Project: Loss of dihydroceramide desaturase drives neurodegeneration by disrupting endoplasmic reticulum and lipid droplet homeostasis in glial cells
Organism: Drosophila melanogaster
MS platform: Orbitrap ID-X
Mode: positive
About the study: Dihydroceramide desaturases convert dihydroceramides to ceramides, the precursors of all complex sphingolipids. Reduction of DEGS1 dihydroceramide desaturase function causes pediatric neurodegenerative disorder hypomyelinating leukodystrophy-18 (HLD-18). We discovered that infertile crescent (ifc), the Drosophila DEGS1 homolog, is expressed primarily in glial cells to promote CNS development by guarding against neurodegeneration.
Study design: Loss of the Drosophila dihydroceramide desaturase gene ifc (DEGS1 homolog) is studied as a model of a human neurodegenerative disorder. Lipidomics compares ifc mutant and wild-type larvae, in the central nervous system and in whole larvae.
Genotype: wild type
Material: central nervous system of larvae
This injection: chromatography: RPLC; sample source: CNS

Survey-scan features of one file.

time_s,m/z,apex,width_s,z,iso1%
113,475.067,8.2e4,5,1,22
113,206.077,4.9e4,5,-,-
113,267.001,2.6e5,6,-,-
113,268.999,1.3e5,6,-,-
113,442.337,1.1e5,5,1,28
113,447.293,4.1e4,5,-,-
114,407.136,1.8e5,3,1,24
114,263.121,7.8e4,4,1,14
115,448.796,1.9e5,4,2,56
115,221.074,1.6e5,4,1,14
115,203.064,1.0e5,4,1,12
115,249.069,1.0e5,4,1,13
115,220.090,4.0e4,3,-,-
115,592.405,1.6e5,3,1,36
115,896.584,1.4e5,3,1,48
115,636.432,6.8e4,4,1,42
115,651.466,6.0e4,2,2,64
115,588.837,5.7e4,33,-,-
115,328.285,5.3e4,4,1,25
116,548.379,2.4e5,4,1,30
116,226.217,1.4e5,4,1,17
116,561.364,8.4e4,6,2,77
116,629.453,6.1e4,4,2,69
116,244.227,4.0e4,3,-,-
116,576.411,1.0e5,3,1,33
116,607.440,6.7e4,4,2,69
116,585.426,6.0e4,5,2,71
117,541.400,4.3e4,5,2,58
117,504.353,2.8e5,4,1,29
117,532.384,2.0e5,4,1,32
117,279.093,8.2e4,5,-,-
117,563.413,6.6e4,5,2,55
117,519.387,4.5e4,4,2,45
118,488.358,2.2e5,4,1,32
118,460.327,1.5e5,4,1,29
119,444.332,6.5e4,4,1,25
119,460.269,3.2e5,4,1,28
119,415.212,1.5e5,4,1,26
119,380.264,8.3e4,4,1,18
119,502.316,7.8e4,4,1,30
